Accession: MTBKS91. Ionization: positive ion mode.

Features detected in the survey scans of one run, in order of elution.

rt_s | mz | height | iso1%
1334 | 102.034 | 1.4e5 | -
1334 | 199.988 | 9.2e4 | -
1337 | 127.039 | 1.9e5 | -
1337 | 158.961 | 1.6e5 | -
1337 | 120.024 | 6.6e4 | -
1339 | 169.977 | 2.1e5 | 2
1339 | 198.185 | 1.5e5 | -
1339 | 125.986 | 6.3e4 | -
1340 | 149.023 | 3.9e4 | -
1342 | 154.990 | 2.1e5 | -
1342 | 102.013 | 1.1e5 | -
1343 | 120.024 | 7.5e4 | -
1344 | 113.964 | 2.0e5 | -
1345 | 128.951 | 7.6e4 | -
1345 | 145.049 | 7.5e4 | -
1346 | 113.964 | 1.8e5 | -
1346 | 158.961 | 1.5e5 | -
1346 | 102.013 | 1.1e5 | -
1348 | 125.986 | 6.6e4 | -
1351 | 143.039 | 2.6e5 | -
1352 | 120.024 | 8.8e4 | -
1354 | 143.035 | 4.6e4 | -
1356 | 204.087 | 5.5e4 | -
1358 | 113.964 | 1.6e5 | -
1358 | 143.035 | 4.8e4 | -
1359 | 102.013 | 9.5e4 | -
1361 | 158.003 | 1.7e5 | -
1361 | 125.986 | 6.9e4 | -
1361 | 141.959 | 6.6e4 | -
1362 | 127.039 | 2.8e5 | -
1362 | 102.034 | 9.6e4 | -
1363 | 158.003 | 1.6e5 | -
1364 | 127.039 | 2.9e5 | -
1366 | 118.086 | 1.1e5 | -
1366 | 102.034 | 9.5e4 | -
1366 | 120.024 | 9.2e4 | -
1368 | 125.986 | 7.2e4 | -
1369 | 158.003 | 1.6e5 | -
1369 | 102.013 | 8.9e4 | -
1372 | 158.961 | 1.3e5 | -
1374 | 158.961 | 1.3e5 | -
1375 | 145.049 | 1.0e5 | -
1375 | 141.959 | 7.0e4 | -
1377 | 118.086 | 1.1e5 | -
1377 | 154.990 | 6.2e4 | -
1378 | 130.008 | 8.0e4 | -
1380 | 180.087 | 7.6e4 | -
1381 | 204.027 | 7.9e4 | -
1383 | 143.034 | 5.7e4 | 5
1387 | 143.039 | 1.2e5 | -
1387 | 125.986 | 6.9e4 | -
1387 | 141.959 | 6.6e4 | -
1389 | 102.013 | 7.6e4 | -
1391 | 158.961 | 1.2e5 | -
1391 | 102.034 | 8.2e4 | -
1391 | 130.008 | 7.5e4 | -
1394 | 143.034 | 6.3e4 | -
1396 | 158.003 | 1.4e5 | -
1396 | 204.027 | 9.6e4 | -
1397 | 125.986 | 7.3e4 | -
1398 | 113.964 | 1.1e5 | -
1399 | 143.034 | 6.2e4 | -
1401 | 143.039 | 1.0e5 | -
1401 | 109.028 | 4.0e4 | -
1402 | 182.985 | 7.9e4 | -
1405 | 141.959 | 6.2e4 | -
1406 | 158.961 | 1.2e5 | -
1406 | 145.049 | 9.8e4 | -
1409 | 120.024 | 7.6e4 | -
1409 | 198.097 | 6.0e4 | -
1410 | 102.034 | 7.6e4 | -
1419 | 158.003 | 1.3e5 | -
1420 | 145.049 | 9.7e4 | -
1420 | 102.034 | 7.4e4 | -
1420 | 102.013 | 6.9e4 | -
1424 | 127.039 | 2.9e5 | -
1425 | 120.024 | 7.2e4 | -
1426 | 141.959 | 5.8e4 | -
1427 | 118.086 | 1.1e5 | -
1427 | 182.985 | 7.5e4 | -
1428 | 145.049 | 9.1e4 | -
1428 | 198.097 | 5.6e4 | -
1431 | 102.013 | 6.9e4 | -
1432 | 125.986 | 7.1e4 | -
1433 | 102.034 | 8.1e4 | -
1434 | 120.024 | 7.1e4 | -
1435 | 143.039 | 9.3e4 | -
1437 | 127.039 | 2.9e5 | -
1438 | 204.027 | 1.2e5 | -
1440 | 118.086 | 1.1e5 | -
1440 | 113.964 | 9.7e4 | -
1440 | 176.032 | 7.1e4 | -
1441 | 158.961 | 1.1e5 | -
1441 | 102.034 | 9.0e4 | -
1441 | 120.024 | 7.0e4 | -
1442 | 127.039 | 2.9e5 | -
1442 | 130.008 | 6.8e4 | -
1447 | 102.013 | 7.3e4 | -
1448 | 102.034 | 8.9e4 | -
1454 | 158.961 | 1.0e5 | 1
1454 | 130.008 | 6.7e4 | -
1460 | 127.039 | 2.8e5 | -
1460 | 145.049 | 8.4e4 | -
1461 | 130.008 | 6.8e4 | 2
1461 | 141.959 | 5.1e4 | -
1463 | 102.034 | 8.6e4 | -
1463 | 102.013 | 7.2e4 | -
1466 | 158.003 | 1.4e5 | -
1467 | 145.050 | 7.9e4 | -
1468 | 143.040 | 1.0e5 | -
1471 | 102.013 | 7.1e4 | -
1472 | 120.024 | 7.8e4 | -
1472 | 125.986 | 7.0e4 | -
1473 | 113.964 | 9.2e4 | -
1476 | 127.039 | 2.7e5 | -
1481 | 120.024 | 7.5e4 | -
1481 | 102.013 | 6.9e4 | -
1483 | 127.039 | 2.8e5 | -
1483 | 145.049 | 7.8e4 | -
1483 | 130.008 | 7.1e4 | -
1483 | 176.032 | 6.3e4 | -
1485 | 158.003 | 1.4e5 | -
1485 | 158.961 | 9.6e4 | -
1486 | 113.964 | 9.0e4 | -
1486 | 125.986 | 7.0e4 | -
1488 | 143.040 | 1.0e5 | -
1488 | 118.086 | 1.0e5 | -
1489 | 145.049 | 7.6e4 | -
1489 | 102.013 | 7.1e4 | -
1490 | 176.032 | 6.7e4 | -
1494 | 127.039 | 2.7e5 | -
